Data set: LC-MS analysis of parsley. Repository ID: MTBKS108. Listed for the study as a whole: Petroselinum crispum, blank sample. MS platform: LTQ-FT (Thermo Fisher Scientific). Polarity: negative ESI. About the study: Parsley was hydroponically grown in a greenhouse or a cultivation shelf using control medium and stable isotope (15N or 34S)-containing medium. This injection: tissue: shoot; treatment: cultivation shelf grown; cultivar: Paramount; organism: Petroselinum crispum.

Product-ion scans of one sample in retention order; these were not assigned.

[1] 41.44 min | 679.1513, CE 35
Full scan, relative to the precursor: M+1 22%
peak_mz,Rel. Int.
503.374,1.00
661.382,0.50
431.406,0.49
513.241,0.44
635.182,0.39
473.272,0.35
643.460,0.21
660.412,0.21
502.417,0.20
633.573,0.20

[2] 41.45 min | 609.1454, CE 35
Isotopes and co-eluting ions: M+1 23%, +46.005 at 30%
peak_mz,Rel. Int.
285.079,1.00
271.198,0.36
284.164,0.21
327.076,0.11
257.121,0.08
591.412,0.05
255.222,0.04
447.244,0.04
357.235,0.04
590.394,0.04

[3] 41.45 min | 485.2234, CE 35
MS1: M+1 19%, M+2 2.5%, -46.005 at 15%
peak_mz,Rel. Int.
440.234,1.00
439.293,0.11
468.210,0.07
467.113,0.03
426.487,0.03
281.961,0.03
441.092,0.03
442.095,0.02
179.090,0.02
424.448,0.02

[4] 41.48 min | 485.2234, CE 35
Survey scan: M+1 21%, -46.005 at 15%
peak_mz,Rel. Int.
440.389,1.00
439.227,0.10
374.263,0.05
426.282,0.04
468.269,0.04
365.303,0.03
272.184,0.03
442.413,0.02
400.311,0.02
443.140,0.02

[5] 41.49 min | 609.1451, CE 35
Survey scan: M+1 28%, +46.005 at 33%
peak_mz,Rel. Int.
285.167,1.00
271.180,0.28
284.153,0.17
327.144,0.16
255.146,0.06
447.130,0.05
257.100,0.05
591.321,0.04
590.321,0.04
229.026,0.03

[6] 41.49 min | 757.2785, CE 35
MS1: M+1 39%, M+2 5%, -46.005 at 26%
peak_mz,Rel. Int.
739.423,1.00
561.229,0.48
713.320,0.44
738.508,0.39
423.129,0.36
581.451,0.35
387.163,0.28
623.542,0.25
580.648,0.23
683.656,0.22

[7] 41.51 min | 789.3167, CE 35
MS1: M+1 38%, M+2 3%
peak_mz,Rel. Int.
325.200,1.00
627.372,0.61
745.398,0.25
744.509,0.24
326.133,0.22
463.459,0.16
770.492,0.15
771.426,0.12
289.088,0.09
613.575,0.09

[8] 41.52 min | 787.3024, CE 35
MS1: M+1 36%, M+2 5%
peak_mz,Rel. Int.
742.368,1.00
325.162,0.89
743.387,0.26
768.443,0.13
769.464,0.08
701.455,0.06
611.371,0.06
738.500,0.05
741.249,0.04
326.302,0.04

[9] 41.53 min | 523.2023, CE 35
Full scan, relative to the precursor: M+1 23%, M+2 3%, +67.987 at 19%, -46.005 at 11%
peak_mz,Rel. Int.
361.166,1.00
199.138,0.41
301.170,0.16
241.088,0.07
271.005,0.07
155.128,0.03
505.337,0.03
343.132,0.02
229.120,0.02
504.375,0.01

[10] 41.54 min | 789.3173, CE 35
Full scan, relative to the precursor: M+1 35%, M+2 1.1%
peak_mz,Rel. Int.
325.182,1.00
627.259,0.44
744.288,0.35
771.499,0.15
745.319,0.14
326.136,0.14
451.330,0.12
450.512,0.12
753.319,0.11
667.666,0.10

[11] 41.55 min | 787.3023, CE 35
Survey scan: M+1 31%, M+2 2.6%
peak_mz,Rel. Int.
742.396,1.00
324.998,0.40
743.391,0.24
768.327,0.19
769.512,0.19
326.323,0.11
625.389,0.11
563.495,0.11
666.779,0.06
449.524,0.05

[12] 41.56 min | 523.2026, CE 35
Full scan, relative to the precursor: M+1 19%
peak_mz,Rel. Int.
361.121,1.00
199.083,0.40
301.194,0.20
241.177,0.06
155.154,0.06
270.975,0.05
343.154,0.02
253.223,0.01
505.287,0.01
403.163,0.01

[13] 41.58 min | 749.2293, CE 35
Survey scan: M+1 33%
peak_mz,Rel. Int.
325.244,1.00
705.542,0.05
730.345,0.04
686.478,0.04
587.401,0.03
704.357,0.03
563.465,0.03
597.521,0.03
617.283,0.03
664.913,0.03

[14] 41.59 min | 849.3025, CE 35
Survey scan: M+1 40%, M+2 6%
peak_mz,Rel. Int.
523.347,1.00
325.164,0.16
831.169,0.15
805.278,0.13
522.698,0.13
803.917,0.08
326.140,0.07
508.706,0.06
673.286,0.06
359.338,0.05

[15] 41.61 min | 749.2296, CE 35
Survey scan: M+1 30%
peak_mz,Rel. Int.
325.165,1.00
563.404,0.03
730.705,0.03
705.209,0.02
587.449,0.02
586.606,0.02
569.130,0.02
662.025,0.02
705.835,0.02
565.527,0.01

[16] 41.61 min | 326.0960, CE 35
peak_mz,Rel. Int.
163.008,1.00
163.985,0.76
160.950,0.74
118.987,0.56
120.005,0.33
162.004,0.19
100.919,0.14
112.854,0.09
158.962,0.07
113.875,0.05

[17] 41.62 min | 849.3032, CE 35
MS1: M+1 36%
peak_mz,Rel. Int.
523.266,1.00
830.624,0.09
686.361,0.08
805.367,0.07
303.349,0.06
804.371,0.05
403.249,0.05
447.355,0.04
521.808,0.04
554.317,0.04

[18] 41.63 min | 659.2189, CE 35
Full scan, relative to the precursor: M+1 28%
peak_mz,Rel. Int.
641.389,1.00
325.175,0.84
417.301,0.50
615.342,0.44
457.139,0.37
599.397,0.36
579.329,0.31
495.438,0.30
333.145,0.29
483.484,0.27

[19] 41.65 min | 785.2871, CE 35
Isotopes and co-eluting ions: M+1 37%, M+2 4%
peak_mz,Rel. Int.
325.142,1.00
741.410,0.96
722.977,0.17
699.589,0.15
604.865,0.14
767.482,0.13
766.516,0.10
694.954,0.08
740.701,0.07
386.033,0.07

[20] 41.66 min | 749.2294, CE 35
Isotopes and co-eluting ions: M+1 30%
peak_mz,Rel. Int.
732.245,1.00
690.164,0.72
417.928,0.45
670.420,0.38
587.455,0.34
442.457,0.30
326.271,0.24
588.237,0.22
301.193,0.20
720.389,0.19

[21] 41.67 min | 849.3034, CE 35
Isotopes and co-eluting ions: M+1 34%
peak_mz,Rel. Int.
523.194,1.00
524.436,0.51
805.350,0.37
764.170,0.22
436.280,0.20
636.390,0.17
744.075,0.17
831.801,0.16
686.942,0.16
326.405,0.16

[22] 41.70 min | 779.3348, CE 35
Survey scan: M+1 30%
peak_mz,Rel. Int.
761.511,1.00
325.212,0.70
615.342,0.54
719.437,0.51
689.170,0.35
743.457,0.31
735.336,0.28
647.473,0.26
617.476,0.26
571.483,0.24

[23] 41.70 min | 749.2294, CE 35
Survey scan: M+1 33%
peak_mz,Rel. Int.
588.492,1.00
706.416,0.81
732.456,0.51
325.958,0.50
417.301,0.32
414.314,0.31
598.826,0.31
229.247,0.28
325.097,0.26
400.378,0.23

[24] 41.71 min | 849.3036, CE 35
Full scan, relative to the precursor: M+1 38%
peak_mz,Rel. Int.
523.152,1.00
325.216,0.80
779.395,0.25
832.366,0.24
805.573,0.23
673.389,0.21
524.120,0.19
688.242,0.18
347.311,0.16
831.304,0.13

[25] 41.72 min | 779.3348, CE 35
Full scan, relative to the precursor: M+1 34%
peak_mz,Rel. Int.
615.187,1.00
761.279,0.99
719.365,0.70
743.352,0.67
617.350,0.50
597.169,0.39
300.989,0.37
399.137,0.30
589.358,0.29
325.240,0.28

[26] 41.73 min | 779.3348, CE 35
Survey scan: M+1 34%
peak_mz,Rel. Int.
736.467,1.00
664.220,0.89
762.421,0.86
720.364,0.58
617.606,0.56
763.259,0.55
572.068,0.50
728.109,0.47
721.190,0.46
564.287,0.45

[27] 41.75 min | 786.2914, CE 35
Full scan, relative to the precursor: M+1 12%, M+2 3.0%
peak_mz,Rel. Int.
768.287,1.00
610.438,0.95
725.401,0.79
665.699,0.58
767.303,0.55
740.421,0.48
460.144,0.43
543.479,0.37
603.988,0.37
741.282,0.36

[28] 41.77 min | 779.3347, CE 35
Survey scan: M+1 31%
peak_mz,Rel. Int.
720.206,1.00
736.400,0.92
604.349,0.85
459.152,0.72
617.520,0.71
744.255,0.69
762.180,0.63
651.727,0.49
508.454,0.48
616.251,0.41

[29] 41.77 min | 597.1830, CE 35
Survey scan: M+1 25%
peak_mz,Rel. Int.
477.270,1.00
357.181,0.71
387.267,0.53
417.170,0.25
459.262,0.19
489.283,0.15
507.339,0.15
579.192,0.14
476.659,0.04
429.430,0.03

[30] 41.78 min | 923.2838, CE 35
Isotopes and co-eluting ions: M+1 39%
peak_mz,Rel. Int.
905.253,1.00
746.390,0.87
325.192,0.69
878.473,0.69
904.335,0.60
747.441,0.57
596.336,0.53
835.231,0.48
335.318,0.46
595.282,0.41

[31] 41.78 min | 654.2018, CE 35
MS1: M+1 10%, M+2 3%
peak_mz,Rel. Int.
327.269,1.00
509.250,0.70
636.351,0.62
491.954,0.59
306.101,0.46
325.128,0.38
591.626,0.36
610.257,0.35
552.332,0.30
626.318,0.29

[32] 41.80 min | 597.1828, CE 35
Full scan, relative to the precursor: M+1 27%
peak_mz,Rel. Int.
477.290,1.00
357.147,0.71
387.168,0.59
417.287,0.22
489.288,0.16
507.255,0.16
579.288,0.13
459.289,0.13
369.158,0.03
561.380,0.02

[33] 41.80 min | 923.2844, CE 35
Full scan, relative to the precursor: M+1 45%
peak_mz,Rel. Int.
746.453,1.00
904.601,0.94
325.145,0.80
879.256,0.75
747.235,0.70
878.382,0.65
761.381,0.53
608.891,0.41
511.268,0.40
703.338,0.39

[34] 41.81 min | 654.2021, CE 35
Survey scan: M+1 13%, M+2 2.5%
peak_mz,Rel. Int.
635.424,1.00
327.144,0.42
592.412,0.33
598.465,0.27
477.509,0.25
508.129,0.24
594.452,0.22
478.290,0.22
636.403,0.21
519.560,0.17

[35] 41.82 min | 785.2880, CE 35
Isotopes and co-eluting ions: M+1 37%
peak_mz,Rel. Int.
768.530,1.00
610.232,0.26
624.701,0.14
742.537,0.13
390.984,0.13
708.244,0.11
766.389,0.10
609.472,0.09
597.479,0.09
712.035,0.07

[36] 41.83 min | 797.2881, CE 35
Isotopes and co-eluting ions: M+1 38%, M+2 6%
peak_mz,Rel. Int.
676.433,1.00
675.334,0.54
711.230,0.42
753.437,0.30
621.478,0.28
710.260,0.17
681.435,0.14
635.256,0.11
725.340,0.10
765.118,0.08

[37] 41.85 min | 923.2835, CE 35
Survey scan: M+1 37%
peak_mz,Rel. Int.
762.043,1.00
906.643,0.92
667.648,0.84
597.541,0.82
325.201,0.57
489.324,0.33
405.305,0.29
748.602,0.29
598.229,0.29
717.384,0.28

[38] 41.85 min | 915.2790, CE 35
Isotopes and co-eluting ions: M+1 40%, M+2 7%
peak_mz,Rel. Int.
588.489,1.00
589.239,0.67
881.805,0.67
870.772,0.61
896.364,0.60
879.476,0.58
753.372,0.56
674.804,0.53
828.499,0.49
897.555,0.43

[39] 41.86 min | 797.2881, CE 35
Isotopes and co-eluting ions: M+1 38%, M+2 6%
peak_mz,Rel. Int.
781.568,1.00
754.896,0.91
780.701,0.83
325.128,0.81
473.312,0.75
651.339,0.68
636.952,0.52
623.574,0.47
622.321,0.42
429.464,0.36

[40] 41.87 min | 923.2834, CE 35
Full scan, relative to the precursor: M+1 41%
peak_mz,Rel. Int.
880.042,1.00
905.734,0.98
761.298,0.89
630.355,0.50
777.137,0.45
747.377,0.42
598.293,0.36
597.681,0.34
762.391,0.21
567.629,0.21

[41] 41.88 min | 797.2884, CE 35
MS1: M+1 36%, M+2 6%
peak_mz,Rel. Int.
781.483,1.00
755.283,0.89
473.308,0.83
622.387,0.59
780.348,0.57
678.401,0.57
754.517,0.49
600.310,0.49
637.195,0.36
398.112,0.35

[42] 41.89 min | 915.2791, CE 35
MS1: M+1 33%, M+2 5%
peak_mz,Rel. Int.
675.205,1.00
897.562,0.90
752.360,0.74
896.331,0.67
599.468,0.65
794.317,0.64
738.230,0.62
325.382,0.55
644.354,0.51
736.525,0.39

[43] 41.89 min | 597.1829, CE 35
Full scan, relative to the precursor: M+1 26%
peak_mz,Rel. Int.
477.219,1.00
478.321,0.63
357.222,0.42
387.138,0.37
358.231,0.31
388.206,0.20
417.152,0.16
579.270,0.12
418.276,0.10
508.210,0.09

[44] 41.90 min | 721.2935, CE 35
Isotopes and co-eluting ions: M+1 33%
peak_mz,Rel. Int.
702.502,1.00
703.564,0.80
543.491,0.79
455.286,0.61
661.500,0.39
559.477,0.21
677.453,0.14
325.160,0.11
590.622,0.08

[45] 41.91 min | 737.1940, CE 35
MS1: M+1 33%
peak_mz,Rel. Int.
339.160,1.00
327.252,0.47
309.179,0.36
719.407,0.20
324.104,0.19
693.457,0.18
645.357,0.18
410.927,0.17
575.456,0.15
574.491,0.14

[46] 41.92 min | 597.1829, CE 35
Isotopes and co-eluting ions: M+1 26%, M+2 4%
peak_mz,Rel. Int.
477.234,1.00
478.306,0.56
387.213,0.46
357.154,0.44
388.178,0.25
358.260,0.24
417.287,0.20
489.190,0.13
507.314,0.13
579.377,0.12

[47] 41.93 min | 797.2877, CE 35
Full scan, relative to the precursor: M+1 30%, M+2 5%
peak_mz,Rel. Int.
622.534,1.00
754.450,0.71
621.491,0.58
712.340,0.57
780.325,0.50
710.129,0.30
427.941,0.29
506.319,0.29
753.737,0.27
677.441,0.26

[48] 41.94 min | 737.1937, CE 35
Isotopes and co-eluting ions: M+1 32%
peak_mz,Rel. Int.
645.365,1.00
561.442,0.83
339.191,0.75
327.200,0.64
575.476,0.52
309.348,0.36
693.430,0.33
616.530,0.32
617.540,0.23
719.600,0.22

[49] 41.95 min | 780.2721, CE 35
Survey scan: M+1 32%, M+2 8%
peak_mz,Rel. Int.
325.147,1.00
735.972,0.21
718.898,0.19
743.504,0.19
611.662,0.14
672.409,0.12
761.464,0.11
688.040,0.10
615.079,0.09
762.220,0.08

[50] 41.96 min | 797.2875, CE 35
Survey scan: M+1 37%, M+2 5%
peak_mz,Rel. Int.
622.463,1.00
754.206,0.83
677.248,0.46
780.523,0.42
621.330,0.41
711.585,0.39
712.493,0.33
710.219,0.23
675.310,0.23
612.401,0.23

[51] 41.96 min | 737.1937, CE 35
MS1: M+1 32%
peak_mz,Rel. Int.
719.917,1.00
562.225,0.43
306.272,0.35
340.254,0.32
576.051,0.30
583.038,0.26
399.351,0.24
603.521,0.24
645.559,0.20
516.245,0.17

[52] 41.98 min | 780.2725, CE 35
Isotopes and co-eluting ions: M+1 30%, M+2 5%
peak_mz,Rel. Int.
325.222,1.00
736.359,0.10
735.487,0.07
617.325,0.05
762.201,0.05
603.656,0.05
761.241,0.04
704.424,0.03
689.607,0.03
360.106,0.03

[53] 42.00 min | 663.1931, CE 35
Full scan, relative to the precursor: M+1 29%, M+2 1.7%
peak_mz,Rel. Int.
487.371,1.00
337.214,0.54
645.329,0.42
619.325,0.16
601.466,0.13
307.203,0.12
469.378,0.09
591.550,0.09
191.207,0.09
633.420,0.08

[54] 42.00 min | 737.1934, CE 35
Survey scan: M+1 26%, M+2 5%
peak_mz,Rel. Int.
645.329,1.00
719.573,0.98
720.412,0.71
603.658,0.48
585.425,0.48
561.305,0.39
327.097,0.38
340.130,0.35
306.795,0.35
676.539,0.28

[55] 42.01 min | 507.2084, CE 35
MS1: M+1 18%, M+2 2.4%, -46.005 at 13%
peak_mz,Rel. Int.
461.272,1.00
417.319,0.02
325.186,0.02
489.370,0.02
488.416,0.01

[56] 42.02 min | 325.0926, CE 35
peak_mz,Rel. Int.
162.967,1.00
118.949,0.58
161.024,0.41
100.940,0.12
113.038,0.12
158.990,0.07
142.927,0.04
98.972,0.02
97.039,0.01

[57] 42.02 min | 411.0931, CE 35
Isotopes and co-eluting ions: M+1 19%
peak_mz,Rel. Int.
367.129,1.00
374.293,0.04
378.394,0.03
187.948,0.02
348.216,0.02

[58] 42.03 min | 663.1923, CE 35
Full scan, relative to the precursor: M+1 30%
peak_mz,Rel. Int.
337.203,1.00
487.412,0.78
645.371,0.41
619.424,0.33
325.039,0.16
591.491,0.15
191.095,0.13
601.463,0.09
455.168,0.07
307.241,0.07

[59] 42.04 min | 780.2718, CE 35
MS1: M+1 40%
peak_mz,Rel. Int.
737.309,1.00
325.240,0.15
763.389,0.15
326.295,0.11
695.328,0.10
693.308,0.06
531.281,0.05
489.404,0.05
605.018,0.04
743.474,0.04

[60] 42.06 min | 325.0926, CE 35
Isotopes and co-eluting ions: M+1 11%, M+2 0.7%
peak_mz,Rel. Int.
162.958,1.00
118.950,0.48
161.034,0.43
100.923,0.09
159.035,0.07
112.942,0.07
142.898,0.03
128.911,0.02
117.061,0.01
124.969,0.01

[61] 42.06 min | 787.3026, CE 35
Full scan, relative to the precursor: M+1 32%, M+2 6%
peak_mz,Rel. Int.
768.521,1.00
742.492,0.61
743.349,0.49
769.472,0.45
325.070,0.27
767.207,0.17
625.423,0.16
461.317,0.13
654.420,0.08
637.611,0.08

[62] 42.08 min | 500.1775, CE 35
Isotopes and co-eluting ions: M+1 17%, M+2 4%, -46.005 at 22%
peak_mz,Rel. Int.
454.158,1.00
456.394,0.02
463.942,0.02
454.771,0.02
482.365,0.02
237.206,0.01
193.951,0.01
294.077,0.01
437.003,0.01

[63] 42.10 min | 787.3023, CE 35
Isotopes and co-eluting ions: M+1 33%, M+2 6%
peak_mz,Rel. Int.
742.405,1.00
768.542,0.72
769.644,0.46
325.136,0.32
743.404,0.15
665.306,0.12
448.990,0.10
597.356,0.07
741.140,0.07
579.087,0.07

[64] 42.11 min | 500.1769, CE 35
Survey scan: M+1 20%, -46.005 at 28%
peak_mz,Rel. Int.
454.272,1.00
482.404,0.04
456.245,0.03
464.565,0.02
437.319,0.02
463.198,0.02
237.112,0.02
467.128,0.02
466.409,0.01
427.686,0.01

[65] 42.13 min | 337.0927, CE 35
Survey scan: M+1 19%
peak_mz,Rel. Int.
191.044,1.00
162.996,0.04

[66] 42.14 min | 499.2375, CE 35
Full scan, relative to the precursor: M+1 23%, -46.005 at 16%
peak_mz,Rel. Int.
453.273,1.00
455.193,0.45
463.249,0.17
236.969,0.14
337.260,0.07
438.971,0.04
413.367,0.04
461.174,0.03
454.332,0.03
481.219,0.02

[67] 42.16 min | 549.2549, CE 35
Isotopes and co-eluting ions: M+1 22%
peak_mz,Rel. Int.
531.271,1.00
513.552,0.55
507.149,0.49
417.423,0.44
489.400,0.41
471.300,0.37
445.300,0.29
409.195,0.26
174.900,0.23
519.339,0.17

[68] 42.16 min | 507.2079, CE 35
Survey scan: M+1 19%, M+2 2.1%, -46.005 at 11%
peak_mz,Rel. Int.
463.249,1.00
462.526,0.09
491.436,0.03
472.821,0.02
347.387,0.02

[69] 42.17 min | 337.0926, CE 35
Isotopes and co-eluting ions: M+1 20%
peak_mz,Rel. Int.
191.009,1.00
162.955,0.05

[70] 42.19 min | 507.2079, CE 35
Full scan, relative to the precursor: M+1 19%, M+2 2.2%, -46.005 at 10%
peak_mz,Rel. Int.
463.301,1.00
462.407,0.07
491.341,0.02
347.239,0.02
473.190,0.01
490.374,0.01

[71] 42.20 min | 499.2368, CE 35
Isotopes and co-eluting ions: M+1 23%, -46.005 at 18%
peak_mz,Rel. Int.
453.320,1.00
455.251,0.54
463.187,0.37
461.206,0.12
481.349,0.08
237.186,0.08
457.224,0.08
413.496,0.06
469.024,0.05
149.017,0.05

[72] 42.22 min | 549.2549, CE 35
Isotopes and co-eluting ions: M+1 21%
peak_mz,Rel. Int.
418.386,1.00
514.183,0.70
532.313,0.54
489.322,0.32
531.592,0.28
358.357,0.26
431.374,0.18
491.261,0.17
214.864,0.16
282.109,0.15

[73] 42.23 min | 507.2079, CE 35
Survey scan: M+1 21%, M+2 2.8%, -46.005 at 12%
peak_mz,Rel. Int.
462.274,1.00
461.364,0.36
489.276,0.13
490.245,0.09
471.567,0.04
463.978,0.03
363.379,0.03
376.240,0.03
375.185,0.02
345.230,0.02

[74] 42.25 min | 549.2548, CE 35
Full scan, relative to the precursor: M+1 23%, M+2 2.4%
peak_mz,Rel. Int.
532.290,1.00
490.240,0.95
486.229,0.70
340.330,0.62
417.396,0.42
522.376,0.38
418.495,0.33
382.094,0.33
491.434,0.26
513.193,0.25

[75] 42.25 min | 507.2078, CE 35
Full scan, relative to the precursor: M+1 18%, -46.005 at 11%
peak_mz,Rel. Int.
462.294,1.00
461.476,0.17
489.352,0.08
490.428,0.07
447.278,0.02
471.303,0.02
472.064,0.02
422.146,0.01
464.218,0.01

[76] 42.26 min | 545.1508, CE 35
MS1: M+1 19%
peak_mz,Rel. Int.
527.242,1.00
485.078,0.64
193.064,0.56
337.165,0.48
175.042,0.39
355.170,0.33
335.078,0.33
275.292,0.31
417.218,0.23
503.219,0.21

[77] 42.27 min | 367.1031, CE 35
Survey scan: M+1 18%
peak_mz,Rel. Int.
119.064,1.00
191.100,0.61
163.018,0.10
321.189,0.09
193.127,0.06
307.263,0.03
235.044,0.03
295.206,0.02
202.974,0.02
293.355,0.01

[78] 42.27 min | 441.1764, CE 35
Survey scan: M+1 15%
peak_mz,Rel. Int.
330.193,1.00
397.291,0.42
331.189,0.31
395.215,0.11
161.093,0.10
138.983,0.08
217.111,0.07
277.221,0.06
325.156,0.05
205.209,0.05

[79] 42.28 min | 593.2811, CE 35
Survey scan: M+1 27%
peak_mz,Rel. Int.
575.532,1.00
461.433,0.66
503.225,0.52
417.187,0.51
299.274,0.43
473.244,0.40
549.419,0.32
413.243,0.27
472.561,0.20
443.242,0.18

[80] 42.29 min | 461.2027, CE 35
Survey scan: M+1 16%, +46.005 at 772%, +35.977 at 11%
peak_mz,Rel. Int.
367.246,1.00
293.113,0.90
329.189,0.62
235.110,0.27
233.167,0.23
191.082,0.21
149.022,0.20
160.991,0.18
415.332,0.11
250.932,0.10

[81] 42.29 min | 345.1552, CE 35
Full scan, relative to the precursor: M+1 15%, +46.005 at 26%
peak_mz,Rel. Int.
165.026,1.00
112.975,0.88
183.111,0.84
327.171,0.81
118.992,0.67
101.012,0.59
121.090,0.57
160.975,0.49
142.887,0.43
130.895,0.39

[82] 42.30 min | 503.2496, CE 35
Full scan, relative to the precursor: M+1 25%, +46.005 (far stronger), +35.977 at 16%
peak_mz,Rel. Int.
311.012,1.00
423.186,0.98
148.998,0.78
323.309,0.74
293.245,0.68
220.862,0.59
250.958,0.57
191.127,0.56
241.111,0.37
465.292,0.33

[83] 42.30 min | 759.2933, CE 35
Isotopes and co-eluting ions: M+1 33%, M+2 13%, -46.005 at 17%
peak_mz,Rel. Int.
741.381,1.00
583.301,0.98
715.101,0.61
736.595,0.43
673.232,0.41
740.164,0.38
630.160,0.33
699.548,0.23
503.304,0.19
597.234,0.17

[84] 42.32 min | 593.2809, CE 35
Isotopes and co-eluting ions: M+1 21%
peak_mz,Rel. Int.
575.387,1.00
417.390,0.92
549.383,0.85
472.288,0.79
547.427,0.78
473.401,0.68
461.378,0.47
353.234,0.44
383.289,0.26
503.446,0.21

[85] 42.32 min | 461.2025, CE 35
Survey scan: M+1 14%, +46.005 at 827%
peak_mz,Rel. Int.
329.235,1.00
367.174,1.00
293.106,0.85
235.013,0.34
233.187,0.30
149.003,0.27
415.432,0.18
161.054,0.17
191.057,0.13
385.385,0.08

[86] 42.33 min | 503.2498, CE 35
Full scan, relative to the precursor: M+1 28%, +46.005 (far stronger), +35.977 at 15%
peak_mz,Rel. Int.
323.263,1.00
315.108,0.95
423.329,0.88
250.955,0.68
148.924,0.63
311.103,0.54
241.034,0.53
187.146,0.51
485.287,0.47
190.997,0.46

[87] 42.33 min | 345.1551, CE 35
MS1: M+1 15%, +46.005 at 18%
peak_mz,Rel. Int.
327.283,1.00
112.858,0.72
165.067,0.69
118.884,0.68
143.044,0.60
183.153,0.53
160.901,0.51
121.068,0.39
179.005,0.31
130.878,0.26

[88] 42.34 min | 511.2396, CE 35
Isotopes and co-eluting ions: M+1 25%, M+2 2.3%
peak_mz,Rel. Int.
336.314,1.00
350.138,0.56
175.143,0.49
335.329,0.45
475.317,0.40
476.541,0.37
497.508,0.36
272.094,0.25
379.166,0.23
469.471,0.22

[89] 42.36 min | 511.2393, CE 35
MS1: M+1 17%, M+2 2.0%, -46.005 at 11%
peak_mz,Rel. Int.
494.142,1.00
336.235,0.84
476.415,0.65
452.341,0.49
394.034,0.40
173.940,0.35
447.078,0.30
453.188,0.29
432.467,0.27
335.210,0.26

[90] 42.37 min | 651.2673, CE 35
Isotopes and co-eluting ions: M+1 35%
peak_mz,Rel. Int.
633.370,1.00
615.359,0.29
507.293,0.29
621.433,0.18
591.351,0.15
573.229,0.12
549.347,0.10
603.453,0.08
358.300,0.07
589.466,0.03

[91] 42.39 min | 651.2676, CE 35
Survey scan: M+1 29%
peak_mz,Rel. Int.
633.378,1.00
615.320,0.28
507.283,0.24
621.432,0.19
591.337,0.15
549.329,0.15
358.195,0.08
573.274,0.08
603.350,0.07
561.403,0.04

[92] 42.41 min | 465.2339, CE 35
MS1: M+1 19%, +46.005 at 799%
peak_mz,Rel. Int.
333.245,1.00
447.200,0.07
161.014,0.04
303.151,0.04
437.142,0.03
285.081,0.03
259.241,0.02
293.145,0.02
158.902,0.01
148.930,0.01

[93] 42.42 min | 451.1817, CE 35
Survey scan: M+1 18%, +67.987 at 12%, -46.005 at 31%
peak_mz,Rel. Int.
433.239,1.00
319.240,0.86
407.254,0.49
391.280,0.35
363.345,0.22
233.247,0.22
289.089,0.21
405.047,0.20
160.955,0.16
173.141,0.15

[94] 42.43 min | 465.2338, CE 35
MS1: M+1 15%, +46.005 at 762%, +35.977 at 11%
peak_mz,Rel. Int.
333.246,1.00
161.015,0.09
285.237,0.04
437.427,0.04
447.304,0.03
419.246,0.03
303.093,0.03
233.098,0.03
293.183,0.03
191.126,0.02

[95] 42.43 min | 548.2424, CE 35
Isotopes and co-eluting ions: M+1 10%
peak_mz,Rel. Int.
529.319,1.00
530.301,0.93
372.358,0.88
371.325,0.82
488.336,0.77
487.296,0.45
430.417,0.40
468.519,0.27
486.180,0.25
209.238,0.25

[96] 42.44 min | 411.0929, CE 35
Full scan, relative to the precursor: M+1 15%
peak_mz,Rel. Int.
367.252,1.00
119.149,0.61
370.284,0.47
397.795,0.40
383.246,0.26
241.104,0.25
303.286,0.25
208.249,0.21
249.199,0.17
212.077,0.15

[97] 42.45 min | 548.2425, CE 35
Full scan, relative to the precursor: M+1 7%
peak_mz,Rel. Int.
488.350,1.00
371.243,0.99
530.454,0.85
372.357,0.81
529.338,0.65
487.360,0.57
486.511,0.38
174.943,0.31
429.218,0.20
209.257,0.20

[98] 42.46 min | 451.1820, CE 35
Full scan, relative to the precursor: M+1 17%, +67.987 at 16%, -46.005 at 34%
peak_mz,Rel. Int.
432.235,1.00
363.285,0.71
433.333,0.61
319.228,0.40
289.143,0.39
441.915,0.32
379.439,0.25
391.313,0.25
437.498,0.17
409.454,0.17

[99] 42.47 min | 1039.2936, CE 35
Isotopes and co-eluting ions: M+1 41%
peak_mz,Rel. Int.
862.667,1.00
863.598,0.95
489.184,0.87
703.414,0.83
601.430,0.80
904.438,0.73
695.636,0.67
647.366,0.65
1020.690,0.64
1021.401,0.61

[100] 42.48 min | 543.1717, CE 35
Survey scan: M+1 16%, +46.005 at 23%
peak_mz,Rel. Int.
235.051,1.00
397.167,0.14
191.113,0.12
379.244,0.12
217.095,0.05
176.010,0.04
201.009,0.03
161.077,0.02
525.293,0.01
